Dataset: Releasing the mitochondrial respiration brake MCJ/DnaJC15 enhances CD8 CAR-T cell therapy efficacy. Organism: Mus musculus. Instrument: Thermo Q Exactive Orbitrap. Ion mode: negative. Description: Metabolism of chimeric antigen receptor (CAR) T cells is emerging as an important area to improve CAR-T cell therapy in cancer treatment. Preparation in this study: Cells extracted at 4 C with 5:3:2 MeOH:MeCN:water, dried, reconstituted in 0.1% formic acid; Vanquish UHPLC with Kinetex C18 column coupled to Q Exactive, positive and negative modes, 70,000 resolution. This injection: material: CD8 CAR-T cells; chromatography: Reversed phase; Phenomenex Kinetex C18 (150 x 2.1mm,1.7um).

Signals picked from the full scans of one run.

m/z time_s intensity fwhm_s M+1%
937.548 127 8.1e4 2 -
371.138 127 3.6e5 15 -
385.260 127 1.6e5 9 -
459.260 127 1.4e5 13 -
355.249 127 1.2e5 11 -
163.076 127 1.2e5 2 -
819.595 127 1.1e5 10 -
634.373 127 9.4e4 2 -
389.237 127 9.1e4 6 -
427.270 127 7.9e4 2 -
468.290 128 4.0e5 22 -
389.292 128 3.9e5 5 -
375.277 128 2.7e5 3 -
366.168 128 2.3e5 12 -
635.471 128 2.0e5 4 -
560.443 128 2.0e5 3 -
311.117 128 1.9e5 13 -
426.187 128 1.7e5 4 -
415.270 128 1.5e5 6 -
235.170 128 1.3e5 3 -
326.078 128 1.1e5 2 -
805.579 128 9.9e4 6 -
92.837 128 6.2e4 2 -
247.134 128 3.3e5 6 -
535.349 128 3.3e5 3 -
403.270 128 1.2e5 4 -
748.529 128 9.7e4 2 -
349.202 128 9.3e4 2 -
331.249 128 9.0e4 4 -
405.268 128 2.7e5 17 -
286.210 128 2.1e5 3 -
222.077 128 1.6e5 3 -
910.545 128 1.4e5 18 -
219.088 128 1.1e5 26 -
842.591 128 9.7e4 3 -
341.233 128 3.6e5 4 -
357.228 128 2.5e5 10 -
239.165 128 2.4e5 7 -
298.174 128 2.0e5 3 -
287.186 128 1.6e5 3 -
776.435 128 1.3e5 12 -
251.060 128 1.0e5 2 -
325.079 129 4.4e5 4 -
437.241 129 3.2e5 3 -
169.123 129 2.5e5 4 -
97.328 129 1.7e5 6 -
770.498 129 1.5e5 14 -
892.546 129 1.3e5 2 -
351.188 129 1.3e5 7 -
747.465 129 1.2e5 8 -
840.576 129 8.7e4 2 -
473.218 129 4.8e5 3 -
357.247 129 3.3e5 12 -
367.161 129 2.1e5 18 -
369.265 129 1.1e5 16 -
410.222 129 2.0e5 2 -
422.258 129 1.5e5 5 -
291.200 129 1.2e5 5 -
213.113 129 8.4e4 2 -
319.191 130 5.1e5 5 -
258.052 130 1.3e5 2 -
309.171 130 1.2e5 6 -
495.300 130 1.1e5 2 -
383.244 130 1.0e5 2 -
266.148 130 1.0e5 7 -
413.255 130 9.9e4 7 -
734.425 130 9.5e4 3 -
66.010 130 9.5e4 2 -
367.249 130 8.9e4 5 -
299.223 130 4.8e5 3 17
435.239 130 3.1e5 4 31
360.275 130 2.3e5 2 -
297.207 130 2.3e5 9 -
374.291 130 2.0e5 3 -
474.221 130 1.3e5 3 -
137.892 130 1.2e5 4 -
797.517 130 1.2e5 7 -
167.144 130 1.0e5 4 -
875.548 130 1.0e5 4 -
101.061 130 8.4e4 2 -
195.103 130 6.6e4 2 -
443.196 130 3.0e5 14 -
97.328 130 2.0e5 1 -
459.202 130 1.8e5 4 -
794.498 130 1.5e5 21 -
93.824 130 1.5e5 6 -
351.216 130 1.5e5 3 -
574.451 130 1.4e5 1 -
257.103 130 1.4e5 25 -
377.254 130 1.2e5 5 -
151.040 130 1.1e5 4 -
143.071 130 9.9e4 4 -
698.513 130 9.2e4 3 -
778.503 130 8.4e4 5 -
194.082 130 5.0e5 4 -
233.155 130 3.6e5 6 -
354.203 130 2.1e5 9 -
375.258 130 1.8e5 8 -
401.255 130 1.3e5 14 -
452.294 130 1.2e5 8 -
161.100 130 1.1e5 2 -
228.991 130 1.1e5 4 -
242.082 130 1.0e5 2 -
372.247 130 8.1e4 4 -
307.204 130 6.8e4 2 -
263.165 131 2.8e5 6 -
279.160 131 2.0e5 3 -
293.176 131 1.6e5 3 -
320.195 131 1.2e5 3 -
363.185 131 1.0e5 11 -
489.415 131 9.5e4 2 -
253.181 131 3.3e5 5 -
421.263 131 2.2e5 15 -
303.160 131 1.3e5 11 -
748.528 131 1.2e5 16 -
431.265 131 1.1e5 2 -
534.354 131 1.1e5 3 -
762.585 131 1.0e5 2 -
335.223 131 1.0e5 5 -
547.422 131 9.4e4 3 -
723.517 131 9.1e4 3 -
251.060 131 8.5e4 3 -
307.078 131 8.4e4 2 -
179.144 131 3.3e5 3 -
561.401 131 1.6e5 3 -
351.188 131 1.3e5 3 -
343.231 131 1.0e5 1 -
510.264 131 9.7e4 6 -
403.252 131 3.3e5 15 -
585.492 131 2.5e5 3 49
311.186 131 1.9e5 9 -
254.140 131 1.7e5 2 -
375.315 131 1.7e5 4 -
371.244 132 3.8e5 4 -
348.203 132 2.5e5 3 -
404.328 132 1.7e5 12 -
279.139 132 1.1e5 2 -
199.098 132 8.5e4 2 -
590.267 132 7.0e4 4 -
407.265 132 4.4e5 19 23
339.236 132 2.6e5 15 -
611.384 132 1.9e5 8 -
564.331 132 1.1e5 2 -
492.889 132 8.6e4 2 -
399.275 132 7.9e4 4 -
474.879 132 5.9e5 2 -
126.965 132 5.7e5 66 -
318.905 132 4.2e5 2 -
316.908 132 3.2e5 2 -
426.187 132 3.0e5 21 -
97.328 132 2.6e5 2 -
343.267 132 2.5e5 15 -
231.139 132 1.7e5 3 -
245.155 132 1.2e5 3 -
464.851 132 1.1e5 2 -
181.051 132 1.1e5 7 -
269.249 132 9.3e4 2 -
426.877 133 5.7e5 2 -
391.289 133 3.9e5 14 32
521.387 133 2.8e5 8 44
472.882 133 2.7e5 2 -
488.895 133 2.7e5 2 -
478.873 133 2.5e5 2 -
486.898 133 1.4e5 2 -
297.134 133 1.3e5 9 -
327.181 133 1.1e5 18 -
427.201 133 1.1e5 5 -
99.045 133 8.9e4 8 -
451.291 133 4.7e5 12 -
78.919 133 4.3e5 41 -
476.876 133 4.1e5 2 -
375.278 133 3.9e5 9 -
375.309 133 3.7e5 9 -
432.868 133 3.5e5 2 -
405.304 133 2.7e5 12 -
490.892 133 2.5e5 2 -
450.297 133 2.4e5 9 -
421.299 133 1.9e5 5 -
407.283 133 1.8e5 14 -
320.902 133 1.8e5 2 -
617.482 133 1.6e5 8 -
219.139 133 1.1e5 4 -
387.275 133 1.0e5 7 -
395.239 133 1.0e5 13 -
375.281 133 3.8e5 5 -
533.352 133 3.1e5 25 -
359.244 133 2.9e5 2 -
97.328 133 2.8e5 2 -
611.402 133 2.6e5 9 54
361.278 133 2.2e5 16 -
373.260 133 2.2e5 3 -
381.195 133 2.2e5 10 -
491.869 133 1.7e5 2 -
844.607 133 1.6e5 17 -
466.310 133 1.4e5 4 -
373.278 133 1.4e5 5 -
281.212 133 9.9e4 3 -
742.539 133 9.6e4 5 -
134.047 133 8.7e4 2 -
343.177 133 7.4e4 3 -
417.268 133 3.1e5 15 -
208.098 133 2.2e5 4 -
383.242 133 1.7e5 3 -
312.226 133 1.5e5 7 -
91.022 133 1.5e5 3 -
466.848 133 1.3e5 2 -
724.530 133 1.3e5 5 -
525.310 133 9.8e4 5 -
352.234 134 6.2e5 3 -
309.207 134 2.9e5 5 -
597.368 134 2.5e5 11 -
225.113 134 2.4e5 7 -
565.387 134 2.0e5 2 -
93.824 134 1.9e5 2 -
327.254 134 1.5e5 3 -
346.260 134 1.4e5 2 -
183.103 134 1.3e5 4 -
197.118 134 7.5e4 2 -
87.801 134 7.1e4 3 -
515.359 134 3.9e5 2 -
325.164 134 3.0e5 3 -
293.140 134 2.8e5 3 -
241.217 134 2.0e5 8 -
404.292 134 1.8e5 12 -
880.511 134 1.5e5 7 -
181.160 134 1.4e5 3 -
195.139 134 1.4e5 2 -
539.326 134 1.3e5 3 -
536.406 134 1.3e5 2 -
347.262 134 1.1e5 10 -
862.501 134 1.0e5 4 -
349.215 134 9.8e4 2 -
393.312 134 9.8e4 3 -
333.207 134 9.7e4 4 -
168.989 134 9.4e4 7 -
145.051 134 9.1e4 3 -
323.223 134 8.5e4 2 -
261.150 134 8.5e4 2 -
593.391 134 8.3e4 2 -
666.452 134 8.0e4 2 -
419.283 134 3.1e5 3 -
421.148 134 3.0e5 21 -
516.391 134 1.3e5 2 -
547.422 134 1.2e5 12 -
618.485 134 6.4e4 3 -
314.078 134 2.3e5 3 -
631.515 134 2.1e5 2 -
497.261 134 1.2e5 3 -
785.517 134 1.1e5 8 -
415.179 134 1.1e5 2 -
579.358 135 4.2e5 7 -
449.255 135 3.8e5 4 -
317.261 135 3.5e5 3 -
65.275 135 3.1e5 3 -
614.358 135 3.0e5 7 41
722.513 135 2.6e5 8 -
160.936 135 2.6e5 6 -
379.253 135 2.6e5 3 -
93.824 135 1.8e5 2 -
495.300 135 1.4e5 6 -
611.037 135 1.3e5 2 -
279.196 135 1.2e5 2 -
399.097 135 1.1e5 3 -
138.020 135 9.8e4 4 -
139.040 135 8.9e4 4 -
221.118 135 8.6e4 6 -
78.814 135 7.7e4 2 -
97.579 135 7.1e4 31 -
326.242 135 7.0e4 1 -
418.271 135 6.8e4 1 -
731.568 135 3.6e5 3 53
411.234 135 2.3e5 4 -
427.182 135 2.3e5 5 -
623.347 135 2.2e5 3 -
339.179 135 2.1e5 2 -
665.449 135 2.1e5 3 -
438.253 135 1.9e5 6 -
808.512 135 1.8e5 3 -
471.263 135 1.8e5 9 -
597.022 135 1.6e5 2 -
621.459 135 1.5e5 2 -
424.274 135 1.5e5 11 -
435.278 135 1.4e5 16 -
353.164 135 1.2e5 2 -
65.386 135 9.1e4 2 -
907.532 135 7.7e4 3 -
217.108 135 7.6e4 3 -
412.173 135 2.5e5 3 -
390.277 135 1.9e5 12 -
468.281 135 1.5e5 4 -
213.186 135 1.3e5 10 -
183.139 135 2.6e5 4 -
111.045 135 1.1e5 5 -
742.539 135 1.1e5 8 -
503.441 135 8.9e4 3 -
66.010 135 8.8e4 8 -
762.584 135 7.5e4 4 -
755.423 135 7.2e4 2 -
478.347 136 2.2e5 3 -
378.301 136 1.7e5 8 -
837.539 136 1.7e5 3 -
726.544 136 1.3e5 15 -
385.260 136 1.2e5 2 -
165.041 136 1.1e5 2 -
173.118 136 1.0e5 25 -
513.435 136 8.6e4 2 -
461.349 136 7.8e4 2 -
325.239 136 2.2e5 4 -
559.385 136 2.2e5 2 -
645.532 136 1.2e5 3 -
698.513 136 1.0e5 3 -
830.519 136 7.7e4 2 -
389.322 136 5.3e5 28 -
375.309 136 3.2e5 9 -
392.317 136 2.9e5 12 -
284.268 136 2.8e5 41 -
383.208 136 1.5e5 3 -
452.295 136 9.5e4 3 -
509.261 137 2.2e5 7 -
387.294 137 1.3e5 17 -
723.517 137 1.2e5 9 -
375.277 137 3.0e5 2 -
201.077 137 1.1e5 2 -
155.071 137 1.0e5 7 -
273.134 137 8.2e4 4 -
413.231 137 8.2e4 4 -
115.076 137 9.4e4 12 -
383.280 137 1.8e5 4 -
343.249 137 1.7e5 4 -
161.046 137 1.2e5 24 -
392.292 137 9.1e4 3 -
377.273 137 8.2e4 2 -
213.113 137 6.7e4 2 -
305.176 138 5.2e5 4 29
885.550 138 3.5e5 19 -
357.228 138 3.4e5 3 27
97.328 138 2.9e5 8 -
463.270 138 1.9e5 2 -
330.292 138 1.6e5 7 -
307.205 138 1.5e5 5 -
588.342 138 1.5e5 24 -
417.172 138 1.4e5 9 -
287.223 138 1.2e5 2 -
153.092 138 1.1e5 5 -
227.015 138 1.1e5 18 -
653.358 138 1.1e5 9 -
880.511 138 1.1e5 4 -
229.144 138 9.9e4 5 -
165.041 138 9.6e4 2 -
598.370 138 8.9e4 8 -
283.228 138 2.7e5 9 -
377.197 138 2.0e5 3 -
234.976 138 2.0e5 7 -
116.925 138 1.4e5 2 -
367.270 138 1.4e5 6 -
368.193 138 1.0e5 14 -
687.524 138 9.8e4 2 -
261.985 138 9.1e4 6 -
225.222 138 8.7e4 4 -
515.282 138 8.5e4 2 -
229.181 138 7.9e4 2 -
492.245 138 1.4e5 2 -
339.254 138 1.3e5 5 -
189.113 138 8.8e4 2 -
427.306 138 8.3e4 3 -
103.004 138 8.2e4 2 -
253.217 138 5.7e4 2 -
429.250 138 6.0e5 3 25
314.242 138 2.3e5 4 -
236.971 138 5.1e4 2 -
461.276 139 2.6e5 2 -
759.545 139 2.1e5 2 59
349.215 139 1.5e5 4 -
575.417 139 1.1e5 5 -
221.155 139 9.4e4 3 -
476.295 139 7.7e4 2 -
465.226 139 2.0e5 3 -
597.492 139 1.4e5 5 56
319.228 139 1.2e5 2 -
185.118 139 1.0e5 7 -
515.235 139 7.7e4 9 -
325.079 139 5.9e4 2 -
82.954 139 4.6e5 27 -
451.247 139 1.5e5 2 -
68.996 139 1.3e5 5 -
413.174 139 1.1e5 5 -
455.267 139 6.8e4 2 -
143.108 139 6.6e4 4 -
267.197 140 5.6e5 5 17
197.155 140 3.2e5 3 -
475.292 140 2.3e5 3 -
116.931 140 2.0e5 4 -
379.244 140 1.8e5 11 -
240.077 140 1.1e5 22 -
707.492 140 9.9e4 4 -
357.265 140 9.6e4 6 -
433.281 140 9.5e4 3 -
217.108 140 8.0e4 3 -
111.045 140 5.7e4 2 -
599.508 140 2.6e5 10 -
